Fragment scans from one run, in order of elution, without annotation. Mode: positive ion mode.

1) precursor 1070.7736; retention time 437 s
{"mass": [206.151, 206.192, 220.168, 221.173, 222.180, 236.155, 250.179, 251.177, 362.310, 406.298, 537.371, 685.435, 686.428, 687.422], "intensity": [9, 9, 10, 27, 15, 10, 20, 11, 18, 13, 9, 100, 26, 14]}

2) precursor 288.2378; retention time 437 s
{"mass": [79.105, 105.068, 149.162, 216.136, 217.104, 228.918, 230.152, 242.153, 245.179, 256.159, 258.186, 259.179, 272.200, 273.207], "intensity": [12, 12, 12, 12, 13, 11, 15, 24, 20, 13, 26, 13, 100, 35]}

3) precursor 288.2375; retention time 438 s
{"mass": [78.879, 95.121, 147.086, 172.787, 187.167, 195.951, 198.116, 232.169, 250.876, 258.187, 263.153, 272.200, 273.204, 286.221], "intensity": [31, 33, 31, 36, 29, 36, 29, 62, 32, 57, 44, 100, 44, 63]}

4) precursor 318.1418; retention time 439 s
{"mass": [93.069, 114.010, 115.012, 120.078, 133.106, 137.132, 141.020, 142.020, 155.969, 161.101, 162.095, 167.074, 197.011, 293.060], "intensity": [45, 78, 42, 32, 37, 49, 100, 50, 33, 50, 32, 35, 37, 45]}

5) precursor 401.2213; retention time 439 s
{"mass": [191.146, 222.035, 271.050, 272.113, 274.123, 278.082, 298.231, 311.042, 326.167, 344.661, 345.163, 352.691, 383.371, 399.257], "intensity": [32, 30, 30, 33, 30, 100, 37, 31, 31, 33, 30, 36, 31, 40]}

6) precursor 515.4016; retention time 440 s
{"mass": [137.142, 185.055, 257.262, 259.030, 307.800, 313.295, 343.328, 362.189, 405.986, 420.135, 428.935, 456.295, 512.354, 513.398], "intensity": [100, 68, 64, 91, 66, 79, 88, 64, 91, 84, 75, 73, 66, 70]}

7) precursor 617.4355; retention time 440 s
{"mass": [133.088, 161.984, 187.075, 231.046, 297.239, 315.321, 320.353, 347.797, 377.262, 408.134, 458.973, 515.192, 614.831, 615.369], "intensity": [90, 60, 80, 100, 76, 90, 70, 62, 84, 60, 62, 72, 78, 98]}

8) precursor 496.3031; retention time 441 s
{"mass": [153.010, 159.084, 159.101, 165.066, 203.890, 208.112, 211.149, 248.078, 311.333, 329.042, 411.369, 493.285, 493.404, 494.572], "intensity": [77, 70, 53, 74, 69, 70, 79, 66, 64, 59, 63, 64, 100, 67]}

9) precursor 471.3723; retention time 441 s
{"mass": [105.072, 166.938, 191.147, 224.113, 230.100, 250.064, 251.072, 306.119, 354.983, 361.996, 362.186, 363.195, 429.281, 471.366], "intensity": [26, 17, 16, 14, 14, 89, 13, 21, 16, 14, 88, 26, 14, 100]}

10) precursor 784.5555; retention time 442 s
{"mass": [48.068, 103.949, 107.076, 122.097, 123.094, 124.085, 327.095, 362.189, 439.198, 440.193, 496.819, 551.338, 685.430, 749.204], "intensity": [7, 7, 12, 100, 28, 33, 6, 7, 8, 6, 7, 9, 18, 6]}

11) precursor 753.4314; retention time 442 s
{"mass": [387.200, 439.206, 495.278, 597.261, 685.437, 686.431, 687.456, 693.347, 695.339, 709.373, 710.383, 711.382, 712.383, 713.389], "intensity": [14, 10, 12, 10, 69, 37, 18, 14, 16, 65, 47, 100, 33, 10]}

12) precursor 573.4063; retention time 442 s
{"mass": [141.092, 162.907, 173.132, 199.995, 338.891, 350.359, 377.719, 402.053, 433.141, 496.300, 499.346, 570.404, 571.403, 573.399], "intensity": [9, 8, 9, 11, 8, 10, 9, 8, 9, 10, 8, 8, 10, 100]}

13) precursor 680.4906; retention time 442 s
{"mass": [327.078, 383.140, 384.145, 439.204, 440.207, 441.203, 495.264, 496.269, 497.270, 551.325, 552.329, 607.387, 608.396, 663.452], "intensity": [24, 50, 16, 81, 23, 7, 100, 24, 10, 55, 22, 37, 21, 10]}

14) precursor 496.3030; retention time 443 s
{"mass": [120.080, 165.073, 166.979, 171.124, 182.992, 211.016, 260.181, 293.156, 307.035, 311.315, 322.861, 366.790, 425.184, 493.323], "intensity": [82, 88, 90, 92, 77, 61, 100, 77, 88, 88, 80, 88, 69, 75]}

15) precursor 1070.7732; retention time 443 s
{"mass": [110.024, 220.171, 221.175, 222.180, 250.180, 266.178, 362.303, 409.266, 432.860, 541.513, 685.012, 685.436, 686.435, 687.439], "intensity": [6, 7, 11, 7, 12, 12, 8, 6, 5, 5, 5, 100, 35, 9]}

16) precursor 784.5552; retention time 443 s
{"mass": [122.097, 123.098, 124.090, 383.130, 439.199, 452.278, 495.270, 497.277, 551.327, 685.441, 686.407, 686.426, 686.458, 750.702], "intensity": [100, 22, 26, 6, 9, 6, 15, 6, 14, 12, 7, 7, 12, 7]}

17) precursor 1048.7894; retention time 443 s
{"mass": [378.415, 383.313, 384.315, 385.242, 495.269, 551.318, 552.337, 607.384, 608.411, 663.445, 664.441, 665.452, 685.440, 686.417], "intensity": [10, 100, 17, 9, 26, 23, 13, 25, 9, 11, 10, 13, 19, 10]}

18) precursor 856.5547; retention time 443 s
{"mass": [80.937, 115.074, 121.101, 129.046, 193.175, 194.096, 195.100, 196.104, 411.955, 605.411, 685.443, 686.449, 853.599, 854.593], "intensity": [6, 9, 7, 6, 6, 100, 18, 16, 7, 7, 9, 11, 7, 8]}

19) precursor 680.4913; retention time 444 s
{"mass": [251.046, 307.108, 327.076, 383.139, 384.143, 439.203, 440.205, 495.264, 496.267, 551.328, 552.332, 607.388, 608.390, 663.454], "intensity": [10, 7, 20, 40, 11, 82, 22, 100, 30, 41, 19, 26, 18, 12]}

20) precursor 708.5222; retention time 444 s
{"mass": [158.956, 383.141, 439.200, 440.204, 495.265, 496.270, 551.326, 552.325, 607.376, 608.394, 609.387, 662.446, 663.447, 687.457], "intensity": [18, 46, 31, 21, 100, 19, 91, 34, 61, 18, 30, 20, 30, 26]}

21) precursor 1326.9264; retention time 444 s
{"mass": [439.199, 440.208, 495.264, 496.270, 497.265, 551.330, 552.331, 553.331, 607.387, 608.396, 609.391, 663.453, 664.462, 665.447], "intensity": [7, 8, 81, 26, 6, 80, 28, 9, 63, 23, 7, 100, 44, 14]}

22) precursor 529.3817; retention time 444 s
{"mass": [152.078, 202.117, 235.056, 248.090, 251.172, 255.939, 265.132, 284.356, 297.026, 305.148, 411.167, 451.216, 482.225, 482.387], "intensity": [75, 80, 73, 100, 69, 76, 78, 96, 67, 78, 75, 69, 71, 67]}

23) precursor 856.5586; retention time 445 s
{"mass": [55.040, 135.135, 151.978, 167.092, 168.076, 194.094, 195.098, 199.137, 495.266, 658.392, 684.320, 685.430, 686.433, 853.580], "intensity": [6, 6, 6, 7, 6, 100, 25, 7, 6, 6, 6, 14, 7, 11]}

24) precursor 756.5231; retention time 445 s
{"mass": [90.100, 94.064, 423.679, 439.222, 454.957, 552.330, 559.119, 673.073, 685.433, 686.432, 687.427, 711.364, 712.371, 754.499], "intensity": [22, 29, 23, 20, 20, 33, 21, 21, 100, 54, 26, 56, 40, 23]}

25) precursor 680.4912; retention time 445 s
{"mass": [327.076, 383.140, 384.140, 439.202, 440.201, 495.266, 496.269, 551.329, 552.333, 607.388, 608.393, 609.391, 663.455, 664.459], "intensity": [12, 49, 8, 96, 27, 100, 43, 59, 27, 39, 22, 8, 15, 9]}

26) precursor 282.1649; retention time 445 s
{"mass": [81.113, 103.048, 105.068, 107.050, 161.050, 163.109, 179.146, 192.882, 193.161, 196.110, 226.099, 252.113, 254.178, 266.131], "intensity": [14, 13, 14, 20, 16, 17, 15, 14, 16, 15, 100, 15, 15, 14]}

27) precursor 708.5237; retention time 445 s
{"mass": [307.104, 383.135, 384.140, 439.203, 440.204, 495.264, 496.264, 551.325, 551.382, 552.325, 607.390, 609.403, 628.402, 663.445], "intensity": [20, 34, 27, 75, 70, 100, 24, 43, 23, 26, 65, 69, 24, 41]}

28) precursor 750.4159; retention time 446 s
{"mass": [406.222, 447.158, 597.262, 631.427, 632.404, 685.432, 687.435, 693.346, 694.348, 709.377, 710.384, 711.386, 712.378, 713.405], "intensity": [10, 16, 11, 14, 13, 55, 11, 28, 16, 100, 56, 50, 20, 12]}

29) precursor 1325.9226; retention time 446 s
{"mass": [439.205, 440.202, 495.266, 496.267, 497.252, 551.327, 552.331, 553.330, 607.390, 608.393, 609.404, 663.452, 664.454, 665.447], "intensity": [12, 14, 99, 36, 9, 78, 42, 8, 100, 45, 12, 94, 62, 24]}

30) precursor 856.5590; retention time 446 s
{"mass": [116.900, 190.128, 193.161, 194.096, 195.099, 196.098, 196.124, 197.113, 685.436, 686.440, 719.605, 742.258, 853.588, 854.591], "intensity": [5, 7, 8, 100, 32, 7, 6, 9, 10, 10, 6, 6, 10, 7]}

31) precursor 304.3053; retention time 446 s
{"mass": [89.064, 104.983, 157.079, 187.148, 192.170, 212.239, 213.242, 230.155, 231.167, 246.184, 263.133, 287.162, 287.206, 302.248], "intensity": [25, 19, 24, 19, 27, 100, 22, 28, 25, 40, 25, 19, 25, 40]}

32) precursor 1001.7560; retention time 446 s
{"mass": [338.098, 339.285, 340.292, 341.274, 341.298, 495.266, 551.334, 607.360, 607.392, 608.397, 663.456, 664.429, 685.430, 686.437], "intensity": [11, 100, 28, 17, 24, 24, 20, 19, 16, 13, 13, 20, 50, 17]}

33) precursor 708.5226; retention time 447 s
{"mass": [147.116, 251.043, 383.135, 439.202, 440.207, 495.267, 496.262, 551.324, 552.334, 607.377, 608.383, 663.455, 687.476, 706.474], "intensity": [29, 25, 44, 99, 21, 100, 48, 82, 27, 30, 27, 26, 29, 27]}

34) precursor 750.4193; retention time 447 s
{"mass": [101.066, 430.209, 607.387, 663.439, 685.434, 686.437, 693.343, 694.355, 695.345, 709.379, 709.450, 710.383, 711.377, 712.387], "intensity": [9, 9, 9, 8, 36, 23, 20, 15, 13, 100, 9, 56, 49, 20]}

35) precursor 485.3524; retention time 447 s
{"mass": [133.095, 149.128, 200.144, 202.992, 219.165, 222.118, 243.205, 297.266, 326.839, 347.239, 369.310, 383.683, 406.270, 485.347], "intensity": [17, 11, 11, 10, 12, 12, 14, 13, 12, 13, 13, 11, 13, 100]}

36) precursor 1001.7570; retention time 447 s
{"mass": [338.109, 339.285, 340.292, 341.269, 495.271, 551.326, 553.343, 607.391, 608.373, 608.413, 664.453, 685.430, 686.434, 687.435], "intensity": [11, 100, 36, 13, 25, 21, 11, 18, 10, 14, 11, 28, 23, 14]}

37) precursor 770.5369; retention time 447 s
{"mass": [85.868, 106.087, 108.080, 108.102, 109.078, 110.061, 158.963, 164.986, 200.865, 383.141, 496.339, 685.423, 687.425, 728.381], "intensity": [23, 17, 100, 15, 36, 15, 14, 16, 15, 17, 14, 19, 23, 16]}

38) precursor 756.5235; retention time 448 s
{"mass": [94.064, 96.080, 158.960, 465.786, 495.262, 526.852, 607.385, 656.416, 685.440, 686.430, 687.437, 711.371, 712.376, 713.386], "intensity": [55, 22, 21, 20, 27, 20, 23, 21, 100, 29, 31, 25, 62, 31]}

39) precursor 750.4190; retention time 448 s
{"mass": [297.156, 532.693, 653.332, 685.432, 686.429, 687.434, 693.343, 694.357, 695.347, 696.340, 709.381, 710.380, 711.379, 712.382], "intensity": [8, 8, 8, 29, 24, 8, 25, 17, 16, 7, 100, 39, 64, 35]}

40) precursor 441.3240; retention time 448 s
{"mass": [59.924, 133.081, 163.118, 219.041, 224.059, 256.796, 278.083, 342.008, 345.655, 345.773, 346.043, 352.677, 353.182, 403.199], "intensity": [33, 27, 30, 34, 31, 34, 28, 51, 35, 35, 28, 82, 100, 46]}

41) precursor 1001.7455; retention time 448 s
{"mass": [280.139, 337.102, 339.285, 340.295, 342.279, 495.257, 496.249, 551.323, 598.418, 607.393, 608.395, 663.443, 685.429, 686.440], "intensity": [9, 12, 100, 17, 10, 12, 12, 8, 8, 25, 14, 14, 53, 25]}

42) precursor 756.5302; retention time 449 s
{"mass": [94.069, 183.100, 200.096, 421.208, 439.201, 648.400, 681.786, 685.428, 686.434, 687.451, 702.125, 711.360, 712.377, 713.371], "intensity": [27, 22, 21, 25, 23, 21, 23, 75, 100, 33, 25, 22, 61, 30]}

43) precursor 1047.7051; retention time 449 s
{"mass": [243.954, 330.860, 364.176, 385.228, 387.332, 388.811, 495.311, 551.327, 564.959, 685.430, 686.440, 687.447, 688.441, 692.910], "intensity": [12, 10, 10, 22, 10, 10, 10, 10, 11, 100, 74, 22, 15, 10]}

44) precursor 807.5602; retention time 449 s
{"mass": [115.074, 144.027, 144.079, 145.077, 147.091, 184.876, 301.197, 316.003, 651.292, 664.316, 666.288, 685.419, 765.370, 805.211], "intensity": [57, 48, 82, 42, 100, 51, 48, 43, 44, 87, 58, 45, 45, 58]}

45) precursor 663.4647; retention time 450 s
{"mass": [251.048, 327.078, 328.082, 383.141, 384.146, 439.202, 440.208, 441.209, 495.265, 496.268, 551.327, 552.329, 607.391, 608.397], "intensity": [9, 37, 8, 69, 16, 84, 33, 6, 100, 33, 49, 24, 8, 8]}

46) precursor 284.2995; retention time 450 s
{"mass": [65.032, 98.966, 101.082, 115.962, 116.110, 136.127, 137.090, 184.106, 186.132, 186.180, 198.088, 198.128, 228.117, 284.296], "intensity": [25, 32, 26, 30, 38, 23, 29, 33, 45, 39, 23, 24, 27, 100]}

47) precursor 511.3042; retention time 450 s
{"mass": [226.018, 229.156, 275.115, 284.168, 301.156, 303.291, 304.273, 317.800, 319.801, 383.890, 464.773, 471.357, 473.927, 482.296], "intensity": [47, 100, 66, 61, 48, 45, 55, 56, 48, 62, 46, 55, 42, 48]}

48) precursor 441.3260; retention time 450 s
{"mass": [137.128, 166.984, 189.163, 191.143, 218.038, 266.025, 285.861, 311.298, 323.227, 345.160, 352.679, 353.170, 353.679, 423.147], "intensity": [32, 32, 31, 61, 31, 34, 31, 31, 41, 34, 79, 34, 100, 34]}

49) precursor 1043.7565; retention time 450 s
{"mass": [80.036, 379.083, 380.276, 382.210, 385.235, 463.174, 495.248, 539.237, 551.825, 685.434, 686.436, 686.689, 687.448, 691.932], "intensity": [5, 4, 5, 4, 21, 6, 5, 5, 5, 100, 52, 5, 12, 5]}

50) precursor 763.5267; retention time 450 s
{"mass": [102.127, 155.107, 250.888, 320.866, 519.279, 545.383, 551.319, 608.378, 685.433, 685.608, 686.444, 726.372, 745.819, 763.520], "intensity": [22, 24, 23, 22, 30, 26, 30, 24, 80, 22, 42, 30, 22, 100]}

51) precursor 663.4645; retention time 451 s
{"mass": [147.116, 307.107, 327.078, 383.141, 384.147, 439.204, 440.208, 495.266, 496.270, 497.271, 551.327, 552.328, 607.390, 608.393], "intensity": [9, 10, 24, 70, 18, 100, 30, 97, 36, 8, 55, 19, 20, 8]}

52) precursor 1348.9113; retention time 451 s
{"mass": [685.436, 686.439, 687.441, 688.458], "intensity": [100, 44, 14, 3]}

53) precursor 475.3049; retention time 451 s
{"mass": [124.902, 150.966, 151.150, 184.117, 191.933, 230.067, 233.037, 251.048, 252.051, 254.083, 307.109, 308.112, 363.172, 364.173], "intensity": [7, 7, 7, 7, 7, 7, 13, 100, 28, 8, 79, 26, 34, 21]}

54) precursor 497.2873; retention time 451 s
{"mass": [102.925, 121.068, 158.096, 173.101, 239.114, 259.277, 301.132, 309.104, 339.199, 441.212, 442.219, 494.457, 495.263, 495.293], "intensity": [26, 25, 24, 30, 39, 32, 24, 30, 26, 100, 41, 27, 32, 47]}

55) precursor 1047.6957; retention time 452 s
{"mass": [265.970, 383.267, 383.305, 385.233, 385.286, 386.248, 388.287, 520.255, 607.390, 685.331, 685.432, 686.437, 687.445, 688.447], "intensity": [4, 5, 6, 36, 10, 8, 7, 6, 5, 5, 100, 44, 14, 5]}

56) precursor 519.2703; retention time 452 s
{"mass": [108.939, 130.971, 184.895, 251.134, 270.317, 285.219, 294.138, 308.118, 328.202, 329.292, 440.776, 479.266, 480.251, 480.327], "intensity": [33, 40, 34, 100, 32, 35, 44, 32, 35, 33, 40, 61, 48, 32]}

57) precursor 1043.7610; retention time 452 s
{"mass": [242.155, 287.116, 383.278, 384.284, 385.237, 444.902, 462.229, 478.161, 519.264, 685.435, 686.438, 687.398, 687.454, 689.438], "intensity": [7, 13, 11, 9, 25, 7, 7, 7, 9, 100, 38, 7, 9, 8]}

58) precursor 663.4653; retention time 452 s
{"mass": [251.049, 307.110, 327.076, 383.138, 384.146, 439.202, 440.205, 495.264, 496.267, 497.269, 551.326, 552.328, 607.393, 661.477], "intensity": [9, 8, 30, 55, 12, 81, 25, 100, 43, 8, 63, 22, 17, 11]}

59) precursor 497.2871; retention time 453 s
{"mass": [144.049, 193.197, 309.117, 339.074, 381.181, 421.200, 441.217, 441.536, 442.207, 442.236, 448.034, 460.228, 478.061, 495.262], "intensity": [25, 26, 35, 25, 26, 25, 100, 24, 38, 46, 25, 24, 23, 88]}

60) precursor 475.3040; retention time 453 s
{"mass": [132.094, 175.016, 251.046, 252.052, 269.063, 277.285, 299.170, 307.109, 308.113, 363.172, 364.168, 401.224, 402.229, 473.344], "intensity": [5, 8, 100, 25, 7, 5, 6, 49, 13, 55, 12, 15, 6, 12]}

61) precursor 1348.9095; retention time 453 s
{"mass": [226.947, 608.409, 684.335, 685.148, 685.296, 685.337, 685.435, 686.438, 686.847, 687.443, 688.435], "intensity": [1, 1, 1, 2, 1, 2, 100, 45, 1, 13, 4]}

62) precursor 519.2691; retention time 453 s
{"mass": [157.923, 233.022, 251.136, 254.956, 307.100, 307.224, 443.048, 463.724, 479.267, 480.271, 481.273, 516.430, 517.375, 517.424], "intensity": [10, 8, 14, 10, 10, 8, 9, 8, 100, 60, 12, 9, 12, 11]}

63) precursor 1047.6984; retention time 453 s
{"mass": [119.055, 227.100, 255.929, 288.129, 290.863, 385.232, 386.218, 452.765, 551.326, 685.434, 686.440, 687.444, 688.437, 688.476], "intensity": [15, 15, 16, 15, 16, 50, 32, 21, 19, 100, 55, 26, 19, 19]}

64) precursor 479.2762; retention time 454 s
{"mass": [117.079, 148.116, 176.017, 233.040, 251.044, 252.049, 253.054, 307.107, 308.111, 339.294, 356.172, 364.176, 369.272, 392.367], "intensity": [28, 22, 24, 23, 52, 100, 44, 26, 26, 26, 23, 22, 23, 23]}

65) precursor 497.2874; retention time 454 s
{"mass": [147.120, 184.888, 187.865, 276.073, 324.247, 366.180, 383.317, 439.176, 441.214, 442.219, 443.512, 459.237, 495.279, 495.376], "intensity": [33, 37, 41, 37, 35, 34, 35, 37, 100, 72, 42, 41, 50, 32]}

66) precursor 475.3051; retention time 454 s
{"mass": [76.027, 113.883, 154.075, 169.910, 175.012, 251.045, 252.049, 253.053, 306.706, 307.110, 308.115, 363.171, 364.176, 401.226], "intensity": [8, 7, 7, 8, 15, 100, 26, 10, 7, 72, 11, 39, 12, 13]}

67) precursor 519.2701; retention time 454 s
{"mass": [111.131, 140.066, 184.898, 251.049, 252.135, 289.118, 364.176, 409.289, 449.303, 472.900, 479.265, 481.334, 517.364, 517.674], "intensity": [33, 43, 31, 30, 34, 28, 32, 35, 34, 29, 100, 29, 66, 29]}

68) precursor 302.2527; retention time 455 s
{"mass": [86.954, 120.970, 175.104, 189.114, 212.234, 215.135, 230.159, 244.172, 246.187, 272.198, 286.215, 287.223, 300.228, 302.249], "intensity": [13, 14, 17, 14, 35, 15, 21, 19, 16, 36, 100, 45, 16, 98]}

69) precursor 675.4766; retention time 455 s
{"mass": [320.167, 328.262, 337.032, 383.136, 424.002, 425.262, 433.154, 439.199, 495.266, 520.263, 551.328, 572.331, 607.392, 663.453], "intensity": [29, 28, 34, 46, 36, 25, 35, 92, 100, 36, 81, 26, 51, 54]}

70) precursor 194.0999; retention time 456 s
{"mass": [116.049, 139.049, 141.059, 142.070, 151.064, 152.058, 154.063, 163.102, 165.069, 178.060, 179.072, 182.086, 191.067, 192.142], "intensity": [56, 48, 53, 59, 58, 44, 53, 47, 100, 59, 82, 49, 42, 51]}

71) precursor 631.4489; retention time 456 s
{"mass": [107.083, 148.848, 218.188, 315.225, 335.262, 336.893, 348.829, 357.069, 472.502, 531.981, 590.199, 623.536, 628.558, 629.414], "intensity": [71, 89, 73, 86, 91, 65, 73, 79, 70, 65, 98, 100, 74, 68]}

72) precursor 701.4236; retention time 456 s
{"mass": [193.154, 203.160, 205.105, 224.083, 311.259, 356.055, 454.031, 519.255, 591.399, 646.360, 649.404, 649.916, 698.442, 699.473], "intensity": [54, 61, 51, 56, 72, 51, 50, 51, 50, 64, 53, 56, 61, 100]}

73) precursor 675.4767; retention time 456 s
{"mass": [147.120, 277.169, 327.093, 338.338, 383.141, 439.199, 495.262, 516.877, 551.321, 607.395, 638.419, 659.935, 663.457, 673.429], "intensity": [21, 24, 24, 27, 51, 68, 100, 24, 62, 65, 26, 24, 38, 30]}

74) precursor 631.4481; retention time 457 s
{"mass": [131.037, 137.104, 204.916, 225.055, 226.951, 233.086, 291.240, 299.087, 303.970, 320.156, 384.709, 386.162, 460.338, 590.006], "intensity": [88, 100, 80, 88, 79, 82, 91, 98, 84, 93, 80, 86, 82, 98]}

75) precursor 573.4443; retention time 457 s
{"mass": [123.091, 216.170, 225.028, 228.204, 233.189, 323.770, 327.837, 392.154, 485.346, 488.262, 533.382, 570.171, 571.348, 571.868], "intensity": [91, 100, 69, 72, 71, 93, 84, 76, 81, 72, 71, 74, 90, 67]}

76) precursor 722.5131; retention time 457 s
{"mass": [186.120, 327.078, 439.201, 440.203, 441.214, 453.175, 495.265, 496.270, 528.420, 551.329, 607.392, 608.391, 685.434, 686.435], "intensity": [2, 2, 3, 2, 2, 2, 12, 2, 2, 3, 3, 2, 100, 19]}

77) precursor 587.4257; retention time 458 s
{"mass": [151.142, 184.903, 193.100, 194.105, 198.186, 329.193, 353.207, 438.138, 477.303, 519.263, 549.414, 558.511, 567.655, 585.388], "intensity": [49, 56, 53, 49, 65, 68, 53, 47, 52, 68, 53, 48, 57, 100]}

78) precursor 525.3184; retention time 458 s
{"mass": [149.062, 158.158, 184.895, 197.973, 210.088, 217.204, 229.156, 275.116, 405.131, 451.803, 460.398, 480.225, 481.284, 512.281], "intensity": [91, 96, 86, 93, 89, 89, 89, 96, 93, 98, 95, 95, 100, 93]}

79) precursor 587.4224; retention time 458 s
{"mass": [94.028, 185.919, 251.156, 301.211, 303.149, 366.862, 442.444, 487.392, 519.246, 520.251, 520.281, 542.430, 550.394, 558.474], "intensity": [86, 90, 76, 83, 81, 69, 69, 91, 93, 100, 83, 72, 91, 83]}

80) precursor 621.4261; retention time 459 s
{"mass": [129.991, 159.113, 194.103, 213.143, 239.126, 309.299, 309.348, 441.318, 532.633, 615.397, 618.432, 619.437, 619.477, 621.421], "intensity": [29, 19, 21, 21, 24, 21, 24, 19, 29, 27, 22, 28, 30, 100]}

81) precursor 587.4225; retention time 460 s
{"mass": [107.968, 122.108, 174.112, 266.128, 269.862, 291.889, 427.295, 519.260, 546.390, 550.375, 570.360, 584.247, 585.402, 587.416], "intensity": [23, 23, 29, 27, 23, 25, 24, 53, 25, 24, 25, 25, 25, 100]}

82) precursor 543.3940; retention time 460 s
{"mass": [91.052, 109.100, 174.123, 219.173, 239.979, 263.159, 278.152, 317.022, 379.681, 421.236, 448.281, 458.469, 499.371, 541.422], "intensity": [100, 72, 64, 72, 72, 69, 70, 66, 75, 67, 67, 75, 70, 67]}

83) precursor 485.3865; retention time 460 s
{"mass": [111.114, 147.119, 151.125, 158.958, 163.145, 184.885, 205.073, 206.996, 217.107, 245.860, 397.436, 402.819, 483.293, 485.381], "intensity": [13, 13, 15, 16, 12, 16, 13, 12, 12, 12, 15, 13, 14, 100]}

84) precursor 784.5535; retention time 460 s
{"mass": [64.901, 107.073, 122.098, 123.093, 124.086, 129.989, 184.903, 218.923, 409.272, 439.198, 440.207, 495.252, 593.961, 607.395], "intensity": [16, 18, 100, 28, 16, 18, 15, 15, 14, 26, 20, 17, 15, 19]}

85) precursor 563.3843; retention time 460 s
{"mass": [102.088, 158.965, 224.163, 226.937, 316.180, 386.694, 389.010, 394.020, 397.202, 413.268, 518.992, 561.297, 561.389, 561.515], "intensity": [55, 54, 49, 65, 54, 67, 51, 71, 54, 59, 67, 57, 100, 88]}

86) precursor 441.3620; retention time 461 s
{"mass": [126.963, 129.073, 143.092, 148.077, 161.133, 198.898, 202.128, 209.158, 275.227, 299.942, 352.681, 353.671, 354.656, 432.784], "intensity": [46, 55, 44, 48, 48, 44, 48, 47, 54, 51, 100, 87, 46, 58]}

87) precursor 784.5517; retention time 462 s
{"mass": [115.078, 122.097, 124.090, 129.986, 227.201, 279.077, 456.188, 456.282, 480.308, 495.277, 496.272, 525.369, 607.398, 783.036], "intensity": [22, 100, 51, 19, 30, 21, 22, 19, 20, 44, 27, 26, 27, 23]}

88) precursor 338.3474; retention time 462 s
{"mass": [105.070, 107.087, 109.059, 119.079, 153.136, 169.074, 183.076, 196.130, 202.879, 212.206, 240.137, 252.129, 262.140, 292.168], "intensity": [100, 55, 48, 61, 71, 58, 45, 51, 45, 52, 47, 55, 48, 57]}

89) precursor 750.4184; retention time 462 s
{"mass": [126.001, 521.211, 631.413, 693.353, 694.356, 695.347, 696.363, 697.367, 709.377, 710.383, 711.381, 712.381, 713.386, 713.420], "intensity": [7, 11, 11, 18, 18, 13, 10, 7, 100, 45, 85, 24, 7, 8]}

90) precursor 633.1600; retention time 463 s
{"mass": [128.139, 184.886, 225.064, 227.055, 234.184, 268.126, 282.052, 283.029, 355.077, 356.067, 461.334, 575.335, 630.065, 631.426], "intensity": [59, 98, 55, 53, 60, 58, 61, 49, 100, 51, 51, 53, 59, 59]}

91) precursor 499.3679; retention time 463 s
{"mass": [120.076, 122.091, 138.982, 184.890, 229.111, 273.846, 338.375, 345.252, 398.784, 411.168, 425.258, 457.397, 489.980, 497.285], "intensity": [94, 80, 92, 92, 86, 84, 100, 94, 84, 88, 90, 82, 94, 80]}

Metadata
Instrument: maXis
Dose: 10 µM
Extract: methanol
Run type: standard
Study: NIH Pharmacologically Active Library
